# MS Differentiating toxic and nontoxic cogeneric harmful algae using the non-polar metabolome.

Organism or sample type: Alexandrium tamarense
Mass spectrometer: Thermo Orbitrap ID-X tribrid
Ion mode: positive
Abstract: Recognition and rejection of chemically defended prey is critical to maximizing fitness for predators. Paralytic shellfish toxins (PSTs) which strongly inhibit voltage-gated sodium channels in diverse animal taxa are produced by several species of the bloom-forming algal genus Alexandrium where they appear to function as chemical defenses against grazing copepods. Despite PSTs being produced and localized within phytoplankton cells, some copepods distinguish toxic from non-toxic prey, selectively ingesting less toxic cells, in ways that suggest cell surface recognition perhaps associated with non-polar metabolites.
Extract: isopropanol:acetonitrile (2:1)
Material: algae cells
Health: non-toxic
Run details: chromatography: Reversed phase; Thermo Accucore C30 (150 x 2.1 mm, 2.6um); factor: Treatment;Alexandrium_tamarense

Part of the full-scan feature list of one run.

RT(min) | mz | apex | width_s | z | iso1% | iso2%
2.88 | 780.282 | 5.4e5 | 4 | - | - | -
2.88 | 792.824 | 5.3e5 | 4 | - | - | -
2.88 | 1542.997 | 5.3e5 | 3 | - | - | -
2.88 | 742.478 | 5.0e5 | 2 | - | - | -
2.88 | 1850.921 | 4.1e5 | 7 | - | - | -
2.89 | 870.609 | 1.8e6 | 4 | - | - | -
2.89 | 173.449 | 1.3e6 | 3 | - | - | -
2.89 | 1750.036 | 7.8e5 | 6 | 1 | 104 | -
2.89 | 635.467 | 6.4e5 | 4 | - | - | -
2.89 | 848.625 | 6.0e5 | 10 | - | - | -
2.89 | 827.542 | 5.6e5 | 6 | - | - | -
2.89 | 841.579 | 5.0e5 | 6 | 1 | 81 | -
2.89 | 1584.031 | 4.8e5 | 4 | - | - | -
2.90 | 744.541 | 3.7e6 | 3 | 1 | 38 | 8
2.90 | 688.536 | 3.3e6 | 3 | 1 | 34 | -
2.90 | 905.574 | 2.7e6 | 3 | 1 | 44 | -
2.90 | 1004.631 | 1.4e6 | 5 | 1 | 61 | 31
2.90 | 983.574 | 1.1e6 | 7 | 1 | 70 | 48
2.90 | 807.445 | 8.2e5 | 8 | 1 | 61 | -
2.90 | 766.583 | 7.2e5 | 5 | - | - | -
2.90 | 751.478 | 7.2e5 | 4 | 1 | 73 | -
2.90 | 803.586 | 6.0e5 | 8 | - | - | -
2.90 | 772.615 | 5.8e5 | 4 | - | - | -
2.90 | 624.463 | 5.6e5 | 4 | 1 | 56 | -
2.91 | 981.555 | 3.4e6 | 8 | 1 | 59 | 20
2.91 | 988.599 | 3.0e6 | 3 | 1 | 57 | 18
2.91 | 437.483 | 1.9e6 | 4 | 1 | 45 | -
2.91 | 920.625 | 4.3e5 | 3 | 1 | 59 | -
2.92 | 788.567 | 2.2e6 | 3 | - | - | -
2.92 | 812.512 | 1.4e6 | 4 | 1 | 32 | -
2.92 | 975.667 | 1.4e6 | 3 | 1 | 61 | -
2.92 | 852.556 | 1.1e6 | 6 | - | - | -
2.92 | 1000.599 | 8.0e5 | 3 | 1 | 49 | 82
2.92 | 726.552 | 7.3e5 | 4 | 1 | 40 | -
2.92 | 908.625 | 7.1e5 | 3 | 1 | 52 | -
2.92 | 776.233 | 6.3e5 | 3 | 1 | 48 | -
2.92 | 984.677 | 6.3e5 | 3 | - | - | -
2.92 | 972.677 | 4.6e5 | 2 | - | - | -
2.92 | 830.578 | 2.4e6 | 3 | 1 | 48 | -
2.92 | 436.342 | 9.1e5 | 7 | 1 | 35 | -
2.92 | 831.492 | 8.4e5 | 4 | 1 | 57 | -
2.92 | 681.368 | 4.8e5 | 2 | - | - | -
2.93 | 772.573 | 3.0e6 | 4 | 1 | 41 | 12
2.93 | 780.493 | 1.5e6 | 4 | 1 | 40 | -
2.93 | 958.698 | 1.5e6 | 6 | 1 | 60 | -
2.93 | 806.509 | 9.0e5 | 3 | 1 | 45 | -
2.93 | 864.598 | 5.6e5 | 3 | 1 | 49 | -
2.93 | 774.552 | 4.0e5 | 2 | - | - | -
2.93 | 859.458 | 3.9e5 | 2 | - | - | -
2.94 | 728.589 | 9.1e5 | 3 | 1 | 43 | -
2.94 | 416.373 | 7.7e5 | 4 | - | - | -
2.94 | 842.554 | 6.5e5 | 3 | 1 | 69 | -
2.95 | 875.636 | 1.4e6 | 3 | 1 | 54 | 15
2.95 | 506.441 | 1.1e6 | 3 | 1 | 28 | -
2.95 | 759.661 | 1.0e6 | 6 | - | - | -
2.95 | 825.584 | 7.9e5 | 4 | 1 | 55 | -
2.95 | 413.266 | 4.1e5 | 3 | - | - | -
2.96 | 796.615 | 1.2e6 | 3 | 1 | 42 | -
2.96 | 414.442 | 1.0e6 | 4 | 1 | 26 | -
2.96 | 413.421 | 8.9e5 | 3 | 1 | 26 | -
2.96 | 759.743 | 6.0e5 | 2 | 1 | 48 | -
2.96 | 442.473 | 4.9e5 | 4 | - | - | -
2.96 | 1418.923 | 4.6e5 | 7 | 1 | 96 | -
2.97 | 871.620 | 2.3e6 | 4 | 1 | 66 | 21
2.97 | 391.366 | 1.5e6 | 3 | 1 | 21 | -
2.97 | 832.572 | 1.5e6 | 4 | 1 | 59 | 18
2.97 | 710.578 | 1.1e6 | 4 | 1 | 46 | -
2.97 | 601.444 | 6.3e5 | 3 | 1 | 28 | -
2.97 | 929.625 | 4.9e5 | 3 | - | - | -
2.98 | 760.573 | 3.5e6 | 4 | 1 | 55 | 14
2.98 | 846.609 | 2.6e6 | 4 | 1 | 54 | -
2.98 | 793.487 | 2.5e6 | 3 | 1 | 47 | 12
2.98 | 855.594 | 1.3e6 | 4 | - | - | -
2.98 | 684.562 | 9.4e5 | 4 | 1 | 46 | -
2.98 | 624.520 | 7.3e5 | 4 | 1 | 35 | -
2.98 | 707.722 | 5.1e5 | 5 | - | - | -
2.98 | 760.665 | 5.0e5 | 5 | - | - | -
2.99 | 561.451 | 4.7e5 | 6 | 1 | 53 | -
3.00 | 1006.698 | 2.6e6 | 4 | 1 | 75 | 27
3.00 | 852.599 | 1.2e6 | 4 | 1 | 56 | -
3.00 | 838.527 | 9.3e5 | 4 | 1 | 58 | -
3.00 | 982.698 | 5.8e5 | 4 | 1 | 65 | -
3.00 | 800.532 | 5.5e5 | 4 | 1 | 44 | -
3.00 | 596.489 | 4.2e5 | 7 | - | - | -
3.00 | 1583.027 | 4.2e5 | 3 | 1 | 97 | -
3.00 | 795.505 | 3.9e5 | 3 | - | - | -
3.01 | 1611.984 | 3.4e6 | 3 | 1 | 97 | 53
3.01 | 633.452 | 2.2e6 | 3 | 1 | 43 | -
3.01 | 851.563 | 2.0e6 | 4 | - | - | -
3.01 | 815.586 | 1.9e6 | 3 | - | - | -
3.01 | 882.609 | 1.5e6 | 3 | 1 | 39 | -
3.01 | 839.542 | 1.2e6 | 3 | - | - | -
3.01 | 1163.881 | 1.1e6 | 3 | 1 | 90 | -
3.01 | 640.536 | 1.1e6 | 3 | 1 | 34 | -
3.01 | 1228.705 | 9.1e5 | 4 | 1 | 63 | 26
3.01 | 844.593 | 8.6e5 | 5 | 1 | 62 | -
3.01 | 897.628 | 8.4e5 | 3 | - | - | -
3.01 | 978.703 | 6.9e5 | 3 | 1 | 66 | -
3.01 | 829.594 | 6.3e5 | 2 | 1 | 76 | -
3.01 | 359.258 | 6.1e5 | 3 | - | - | -
3.01 | 780.518 | 4.2e5 | 3 | - | - | -
3.02 | 574.468 | 2.8e6 | 3 | 1 | 39 | -
3.02 | 1002.615 | 2.8e6 | 3 | 1 | 73 | -
3.02 | 771.589 | 2.6e6 | 3 | 1 | 70 | 18
3.02 | 830.614 | 2.5e6 | 6 | 1 | 70 | 17
3.02 | 706.719 | 1.2e6 | 5 | - | - | -
3.02 | 331.227 | 1.1e6 | 3 | - | - | -
3.02 | 896.625 | 8.8e5 | 4 | - | - | -
3.02 | 1651.021 | 8.2e5 | 3 | 1 | 94 | 54
3.02 | 1751.053 | 7.9e5 | 3 | 1 | 107 | 54
3.02 | 870.588 | 7.7e5 | 4 | 1 | 65 | -
3.02 | 746.536 | 4.8e5 | 4 | 1 | 68 | -
3.02 | 837.531 | 4.7e5 | 2 | - | - | -
3.02 | 833.460 | 4.0e5 | 6 | 1 | 68 | -
3.02 | 954.667 | 3.9e5 | 4 | - | - | -
3.03 | 829.584 | 1.1e6 | 3 | 1 | 43 | -
3.03 | 854.542 | 9.9e5 | 4 | 1 | 67 | -
3.03 | 859.523 | 6.2e5 | 3 | - | - | -
3.03 | 853.560 | 5.9e5 | 4 | - | - | -
3.03 | 858.609 | 5.2e5 | 6 | 1 | 66 | -
3.03 | 824.531 | 2.7e6 | 4 | 1 | 63 | 21
3.03 | 828.599 | 2.2e6 | 3 | 1 | 49 | 22
3.03 | 752.589 | 1.7e6 | 4 | 1 | 45 | -
3.03 | 796.573 | 1.5e6 | 6 | 1 | 67 | 25
3.03 | 508.556 | 9.2e5 | 4 | - | - | -
3.03 | 772.573 | 8.8e5 | 3 | 1 | 53 | -
3.03 | 842.594 | 6.3e5 | 3 | 1 | 51 | -
3.03 | 884.604 | 4.5e5 | 7 | - | - | -
3.04 | 666.552 | 2.9e6 | 3 | 1 | 40 | -
3.04 | 756.493 | 1.8e6 | 4 | 1 | 42 | -
3.04 | 324.326 | 1.1e6 | 3 | - | - | -
3.04 | 596.510 | 7.3e5 | 3 | 1 | 48 | -
3.04 | 885.607 | 4.7e5 | 4 | - | - | -
3.04 | 670.526 | 4.1e5 | 5 | - | - | -
3.04 | 662.499 | 3.9e5 | 3 | - | - | -
3.05 | 656.510 | 3.5e6 | 6 | 1 | 42 | 13
3.05 | 879.161 | 4.2e5 | 3 | - | - | -
3.06 | 684.541 | 3.4e6 | 4 | 1 | 43 | 8
3.06 | 726.588 | 2.4e6 | 5 | 1 | 43 | -
3.06 | 830.509 | 1.8e6 | 3 | 1 | 43 | -
3.06 | 740.604 | 1.7e6 | 5 | 1 | 44 | -
3.06 | 839.600 | 1.6e6 | 4 | 1 | 51 | -
3.06 | 978.615 | 1.4e6 | 4 | 1 | 61 | -
3.06 | 961.511 | 5.2e5 | 4 | - | - | -
3.07 | 661.465 | 9.7e5 | 4 | 1 | 45 | -
3.07 | 737.472 | 4.6e5 | 3 | - | - | -
3.07 | 1072.611 | 4.6e5 | 2 | - | - | -
3.08 | 868.570 | 2.9e6 | 3 | 1 | 51 | 18
3.08 | 312.326 | 1.4e6 | 3 | - | - | -
3.08 | 660.505 | 7.6e5 | 3 | - | - | -
3.08 | 675.677 | 6.2e5 | 5 | - | - | -
3.08 | 764.531 | 4.4e5 | 3 | - | - | -
3.09 | 338.342 | 1.8e6 | 7 | 1 | 21 | -
3.09 | 793.486 | 1.4e6 | 3 | 1 | 50 | -
3.09 | 462.415 | 7.0e5 | 4 | - | - | -
3.10 | 552.484 | 6.5e5 | 3 | - | - | -
3.10 | 419.316 | 6.2e5 | 9 | - | - | -
3.11 | 708.562 | 2.1e6 | 3 | 1 | 41 | -
3.11 | 1521.047 | 5.5e5 | 3 | - | - | -
3.11 | 1499.065 | 4.9e5 | 3 | - | - | -
3.12 | 635.467 | 2.4e6 | 3 | 1 | 54 | -
3.12 | 760.573 | 8.7e5 | 4 | - | - | -
3.12 | 784.572 | 8.2e5 | 4 | 1 | 56 | -
3.12 | 797.520 | 8.1e5 | 4 | - | - | -
3.13 | 670.468 | 2.8e6 | 4 | 1 | 49 | -
3.13 | 173.449 | 1.3e6 | 12 | - | - | -
3.13 | 333.242 | 1.1e6 | 4 | - | - | -
3.13 | 884.625 | 1.0e6 | 4 | 1 | 56 | -
3.13 | 840.543 | 1.0e6 | 4 | 1 | 76 | -
3.13 | 742.562 | 7.6e5 | 3 | - | - | -
3.13 | 835.476 | 6.1e5 | 4 | - | - | -
3.13 | 780.353 | 5.2e5 | 3 | - | - | -
3.14 | 1616.014 | 3.2e6 | 3 | 1 | 130 | 59
3.14 | 898.640 | 7.5e5 | 4 | - | - | -
3.14 | 841.557 | 6.6e5 | 3 | - | - | -
3.14 | 925.532 | 6.0e5 | 4 | 1 | 66 | -
3.14 | 792.897 | 4.6e5 | 3 | - | - | -
3.14 | 1439.022 | 2.1e6 | 3 | 1 | 117 | 60
3.14 | 877.660 | 7.8e5 | 4 | - | - | -
3.14 | 579.896 | 6.8e5 | 3 | - | - | -
3.14 | 740.546 | 6.8e5 | 4 | - | - | -
3.14 | 627.481 | 5.2e5 | 3 | - | - | -
3.14 | 799.591 | 3.9e5 | 5 | - | - | -
3.14 | 699.502 | 3.9e5 | 3 | - | - | -
3.15 | 826.546 | 2.9e6 | 4 | 1 | 67 | -
3.15 | 958.571 | 1.4e6 | 3 | 1 | 52 | -
3.15 | 1579.021 | 1.0e6 | 3 | - | - | -
3.15 | 858.540 | 6.6e5 | 3 | 1 | 57 | -
3.15 | 879.576 | 6.0e5 | 4 | - | - | -
3.15 | 943.543 | 5.7e5 | 2 | - | - | -
3.15 | 578.897 | 5.2e5 | 3 | - | - | -
3.15 | 508.457 | 5.0e5 | 3 | - | - | -
3.15 | 938.672 | 4.6e5 | 5 | - | - | -
3.15 | 610.447 | 4.0e5 | 3 | - | - | -
3.16 | 832.593 | 2.8e6 | 4 | 1 | 58 | 14
3.16 | 924.656 | 1.2e6 | 4 | 1 | 68 | -
3.16 | 1446.954 | 1.1e6 | 4 | 1 | 64 | 36
3.16 | 941.527 | 4.8e5 | 3 | - | - | -
3.16 | 842.614 | 4.5e5 | 3 | - | - | -
3.16 | 331.227 | 4.1e5 | 3 | - | - | -
3.17 | 686.557 | 3.5e6 | 3 | 1 | 40 | -
3.17 | 838.546 | 3.0e6 | 3 | 1 | 54 | -
3.17 | 876.656 | 1.2e6 | 5 | - | - | -
3.17 | 478.389 | 8.7e5 | 3 | - | - | -
3.17 | 383.400 | 7.4e5 | 2 | - | - | -
3.17 | 605.420 | 7.0e5 | 3 | 1 | 42 | -
3.17 | 810.540 | 6.5e5 | 4 | - | - | -
3.17 | 798.587 | 5.7e5 | 7 | - | - | -
3.17 | 730.583 | 5.3e5 | 4 | - | - | -
3.17 | 1581.031 | 4.8e5 | 4 | - | - | -
3.17 | 587.410 | 4.0e5 | 3 | - | - | -
3.18 | 870.588 | 2.7e6 | 4 | 1 | 53 | -
3.18 | 812.604 | 2.7e6 | 4 | 1 | 66 | -
3.18 | 627.402 | 1.6e6 | 4 | 1 | 38 | -
3.18 | 930.645 | 1.5e6 | 5 | 1 | 70 | 20
3.18 | 787.464 | 1.5e6 | 4 | 1 | 40 | -
3.18 | 844.630 | 1.0e6 | 6 | 1 | 66 | -
3.18 | 778.583 | 6.3e5 | 3 | - | - | -
3.18 | 843.501 | 5.6e5 | 4 | 1 | 82 | -
3.18 | 616.515 | 5.3e5 | 3 | - | - | -
3.18 | 976.664 | 3.9e5 | 3 | - | - | -
3.19 | 830.614 | 2.1e6 | 6 | 1 | 61 | -
3.19 | 664.536 | 1.6e6 | 3 | 1 | 41 | -
3.19 | 841.579 | 1.1e6 | 8 | - | - | -
3.19 | 797.555 | 4.0e5 | 3 | - | - | -
3.20 | 611.467 | 1.1e6 | 4 | - | - | -
3.20 | 642.473 | 8.8e5 | 7 | 1 | 49 | -
3.20 | 860.625 | 8.3e5 | 7 | 1 | 46 | -
3.20 | 848.604 | 7.6e5 | 2 | - | - | -
3.20 | 670.504 | 7.2e5 | 3 | - | - | -
3.20 | 1555.021 | 6.0e5 | 2 | 1 | 124 | -
3.20 | 800.604 | 4.3e5 | 3 | - | - | -
3.21 | 738.515 | 2.6e6 | 4 | 1 | 59 | -
3.21 | 860.605 | 1.2e6 | 2 | - | - | -
3.21 | 1564.062 | 7.1e5 | 2 | - | - | -
3.21 | 906.564 | 4.7e5 | 3 | 1 | 74 | -
3.22 | 770.557 | 1.2e6 | 4 | - | - | -
3.22 | 1116.668 | 1.0e6 | 3 | 1 | 64 | -
3.23 | 1016.637 | 3.5e6 | 4 | 1 | 53 | 20
3.23 | 728.567 | 1.1e6 | 6 | 1 | 38 | -
3.23 | 1645.116 | 7.4e5 | 2 | - | - | -
3.24 | 1766.182 | 1.7e6 | 2 | 1 | 126 | 83
3.24 | 861.608 | 7.4e5 | 4 | - | - | -
3.24 | 218.277 | 4.3e5 | 2 | - | - | -
3.25 | 173.448 | 2.1e6 | 7 | - | - | -
3.25 | 865.321 | 1.3e6 | 3 | - | - | -
3.25 | 879.978 | 1.1e6 | 3 | - | - | -
3.25 | 880.993 | 8.0e5 | 3 | - | - | -
3.25 | 762.588 | 7.9e5 | 3 | - | - | -
3.25 | 218.276 | 5.3e5 | 3 | - | - | -
3.26 | 788.604 | 3.6e6 | 3 | 1 | 49 | -
3.26 | 838.619 | 2.2e6 | 3 | 1 | 60 | -
3.26 | 760.573 | 9.2e5 | 4 | - | - | -
3.26 | 866.310 | 6.0e5 | 3 | - | - | -
3.26 | 1783.909 | 4.3e5 | 4 | - | - | -
3.27 | 1666.150 | 1.5e6 | 2 | - | - | -
3.29 | 746.557 | 2.2e6 | 5 | 1 | 49 | -
3.29 | 1850.910 | 7.8e5 | 8 | - | - | -
3.29 | 193.268 | 4.7e5 | 3 | - | - | -
3.30 | 674.520 | 1.2e6 | 5 | - | - | -
3.31 | 616.515 | 2.3e6 | 4 | - | - | -
3.31 | 173.449 | 2.3e6 | 7 | - | - | -
3.31 | 778.714 | 1.3e6 | 4 | - | - | -
3.31 | 766.503 | 1.2e6 | 5 | - | - | -
3.31 | 779.729 | 6.9e5 | 4 | - | - | -
3.31 | 767.492 | 5.8e5 | 4 | - | - | -
3.31 | 620.510 | 4.9e5 | 4 | - | - | -
3.32 | 1566.120 | 2.7e6 | 4 | 1 | 116 | 58
3.32 | 777.588 | 9.4e5 | 4 | - | - | -
3.32 | 338.342 | 3.9e5 | 5 | - | - | -
3.33 | 844.630 | 2.3e6 | 4 | 1 | 50 | -
3.33 | 465.514 | 7.4e5 | 4 | - | - | -
3.33 | 795.055 | 4.7e5 | 5 | - | - | -
3.34 | 855.594 | 2.2e6 | 4 | 1 | 49 | -
3.34 | 716.567 | 1.5e6 | 5 | - | - | -
3.34 | 740.546 | 1.1e6 | 6 | 1 | 67 | -
3.34 | 698.499 | 1.0e6 | 6 | 1 | 56 | -
3.34 | 832.621 | 4.1e5 | 3 | - | - | -
3.35 | 816.598 | 2.3e6 | 4 | 1 | 64 | -
3.35 | 1401.986 | 8.9e5 | 2 | - | - | -
3.36 | 816.562 | 1.6e6 | 4 | 1 | 56 | 12
3.36 | 1447.957 | 1.1e6 | 3 | - | - | -
3.36 | 736.512 | 8.9e5 | 4 | - | - | -
3.36 | 928.599 | 6.2e5 | 3 | - | - | -
3.36 | 821.518 | 5.8e5 | 3 | - | - | -
3.36 | 629.418 | 5.7e5 | 3 | - | - | -
3.37 | 405.213 | 1.1e6 | 11 | - | - | -
3.37 | 745.486 | 8.5e5 | 3 | - | - | -
3.37 | 447.347 | 7.3e5 | 13 | 1 | 33 | -
3.37 | 640.515 | 7.1e5 | 3 | - | - | -
3.37 | 492.405 | 6.0e5 | 3 | - | - | -
3.37 | 536.588 | 6.0e5 | 4 | 1 | 47 | -
3.37 | 824.646 | 5.6e5 | 4 | 1 | 58 | -
3.37 | 652.493 | 5.3e5 | 3 | - | - | -
3.37 | 668.546 | 5.2e5 | 2 | - | - | -
3.37 | 478.389 | 3.9e5 | 3 | - | - | -
3.37 | 903.667 | 3.8e6 | 4 | 1 | 67 | 21
3.37 | 836.604 | 1.1e6 | 4 | 1 | 67 | 21
3.38 | 954.615 | 6.5e5 | 4 | 1 | 59 | -
3.38 | 652.551 | 5.1e5 | 3 | - | - | -
3.38 | 814.583 | 4.3e5 | 4 | 1 | 83 | -
3.38 | 712.572 | 4.0e5 | 6 | 1 | 58 | -
3.39 | 811.497 | 2.8e6 | 4 | 1 | 43 | 15
3.39 | 834.572 | 1.2e6 | 4 | 1 | 39 | -
3.39 | 843.755 | 8.6e5 | 6 | - | - | -
3.39 | 1185.923 | 8.3e5 | 3 | 1 | 79 | 31
3.39 | 604.551 | 7.8e5 | 4 | 1 | 36 | -
3.39 | 628.614 | 7.3e5 | 4 | 1 | 40 | -
3.39 | 1068.668 | 6.4e5 | 4 | 1 | 68 | -
3.39 | 1595.050 | 4.9e5 | 3 | 1 | 86 | 66
3.39 | 954.703 | 4.5e5 | 7 | 1 | 89 | 29
3.39 | 686.520 | 4.2e5 | 8 | - | - | -
3.40 | 787.693 | 1.2e6 | 7 | - | - | -
3.40 | 539.428 | 7.6e5 | 4 | 1 | 36 | -
3.40 | 455.468 | 4.5e5 | 4 | - | - | -
3.41 | 442.473 | 3.0e6 | 6 | - | - | -
3.41 | 470.504 | 1.9e6 | 4 | 1 | 27 | -
3.41 | 880.928 | 1.5e6 | 3 | 1 | 59 | 20
3.41 | 562.504 | 1.3e6 | 4 | 1 | 43 | -
3.41 | 512.551 | 5.8e5 | 4 | - | - | -
3.41 | 977.839 | 5.2e5 | 4 | 1 | 70 | -
3.41 | 894.944 | 4.9e5 | 4 | 1 | 47 | -
3.41 | 833.479 | 4.7e5 | 5 | 1 | 59 | -
3.41 | 734.750 | 4.1e5 | 6 | - | - | -
3.42 | 419.397 | 2.8e6 | 4 | 1 | 29 | -
3.42 | 815.805 | 2.4e6 | 4 | 1 | 47 | 17
3.42 | 854.584 | 2.2e6 | 4 | 1 | 51 | -
3.42 | 1212.213 | 1.4e6 | 3 | 1 | 79 | 39
3.42 | 859.539 | 6.8e5 | 3 | 1 | 36 | -
3.42 | 835.641 | 5.3e5 | 4 | 1 | 75 | -
3.42 | 589.483 | 3.9e5 | 6 | - | - | -
3.43 | 441.453 | 2.2e6 | 4 | 1 | 37 | -
3.43 | 749.576 | 1.8e6 | 5 | - | - | -
3.43 | 616.461 | 7.1e5 | 4 | - | - | -
3.43 | 758.557 | 6.4e5 | 6 | 1 | 50 | -
3.43 | 629.475 | 5.6e5 | 4 | 1 | 36 | -
3.43 | 844.758 | 5.2e5 | 5 | - | - | -
3.43 | 652.551 | 5.2e5 | 3 | 1 | 50 | -
3.43 | 766.547 | 4.8e5 | 3 | 1 | 58 | -
3.43 | 581.431 | 3.9e5 | 4 | 1 | 42 | -
3.44 | 1256.736 | 1.0e6 | 4 | 1 | 57 | 26
3.44 | 394.404 | 5.1e5 | 4 | - | - | -
3.45 | 788.696 | 8.3e5 | 6 | - | - | -
3.45 | 576.484 | 4.7e5 | 4 | 1 | 36 | -
3.45 | 416.373 | 4.1e5 | 4 | - | - | -
3.45 | 620.525 | 4.1e5 | 6 | 1 | 38 | -
3.46 | 748.572 | 3.6e6 | 6 | - | - | -
3.46 | 857.625 | 2.2e6 | 3 | 1 | 49 | 15
3.46 | 884.555 | 1.8e6 | 6 | - | - | -
3.46 | 780.620 | 1.0e6 | 3 | 1 | 37 | -
3.46 | 436.342 | 6.2e5 | 8 | 1 | 39 | -
3.46 | 670.504 | 5.6e5 | 4 | 1 | 54 | -
3.46 | 863.599 | 5.5e5 | 5 | 1 | 40 | -
3.46 | 871.533 | 4.8e5 | 3 | - | - | -
3.46 | 750.579 | 4.6e5 | 4 | - | - | -
3.47 | 832.557 | 1.9e6 | 4 | 1 | 55 | -
3.47 | 814.619 | 7.8e5 | 4 | - | - | -
3.47 | 650.536 | 6.2e5 | 5 | 1 | 39 | -
3.47 | 811.462 | 4.9e5 | 2 | 1 | 50 | -
3.48 | 866.578 | 3.3e6 | 4 | 1 | 67 | 13
3.48 | 780.599 | 2.5e6 | 4 | 1 | 51 | 16
3.48 | 642.473 | 6.2e5 | 3 | 1 | 44 | -
3.48 | 985.637 | 6.2e5 | 4 | 1 | 56 | -
3.48 | 842.578 | 5.7e5 | 3 | 1 | 65 | -
3.48 | 938.672 | 5.3e5 | 6 | - | - | -
3.48 | 626.478 | 3.7e6 | 3 | 1 | 55 | 9
3.48 | 724.573 | 1.3e6 | 4 | - | - | -
3.48 | 605.478 | 7.3e5 | 6 | 1 | 30 | -
3.48 | 654.509 | 5.2e5 | 4 | 1 | 47 | -
3.48 | 894.609 | 4.9e5 | 4 | 1 | 74 | -
3.48 | 392.288 | 4.3e5 | 9 | - | - | -
3.49 | 885.559 | 8.9e5 | 7 | - | - | -
3.49 | 788.526 | 8.3e5 | 4 | - | - | -
3.49 | 690.531 | 7.7e5 | 6 | 1 | 35 | -
3.49 | 856.630 | 5.4e5 | 4 | - | - | -
3.49 | 899.672 | 5.2e5 | 4 | 1 | 90 | -
3.49 | 1976.825 | 4.1e5 | 4 | 2 | 181 | -
3.50 | 787.523 | 3.1e6 | 5 | 1 | 22 | -
3.50 | 789.479 | 2.7e6 | 8 | 1 | 51 | 6
3.50 | 1568.041 | 2.6e6 | 4 | 1 | 87 | 48
3.50 | 812.555 | 2.0e6 | 4 | 1 | 49 | 15
3.50 | 837.584 | 1.7e6 | 6 | 1 | 55 | 18
3.50 | 943.662 | 9.7e5 | 4 | 1 | 69 | 22
3.50 | 922.677 | 7.5e5 | 7 | 1 | 54 | 20
3.50 | 854.602 | 7.4e5 | 5 | 1 | 52 | -
3.50 | 523.472 | 7.1e5 | 5 | 1 | 32 | -
3.50 | 835.568 | 6.8e5 | 7 | 1 | 48 | -
3.50 | 868.618 | 6.3e5 | 4 | 1 | 42 | -
3.50 | 800.604 | 6.0e5 | 4 | - | - | -
3.50 | 678.509 | 5.8e5 | 4 | 1 | 39 | -
3.50 | 938.708 | 3.9e5 | 6 | 1 | 69 | -
3.51 | 1164.723 | 7.9e5 | 4 | 1 | 62 | -
3.51 | 725.576 | 6.3e5 | 4 | 1 | 23 | -
3.51 | 852.635 | 4.7e5 | 4 | 1 | 86 | -
3.51 | 1969.315 | 4.1e5 | 3 | 1 | 58 | -
3.51 | 313.274 | 3.9e5 | 6 | - | - | -
3.52 | 952.687 | 1.8e6 | 5 | 1 | 63 | -
3.52 | 766.547 | 1.3e6 | 3 | 1 | 53 | 12
3.52 | 371.316 | 7.9e5 | 13 | - | - | -
3.52 | 820.593 | 5.0e5 | 3 | - | - | -
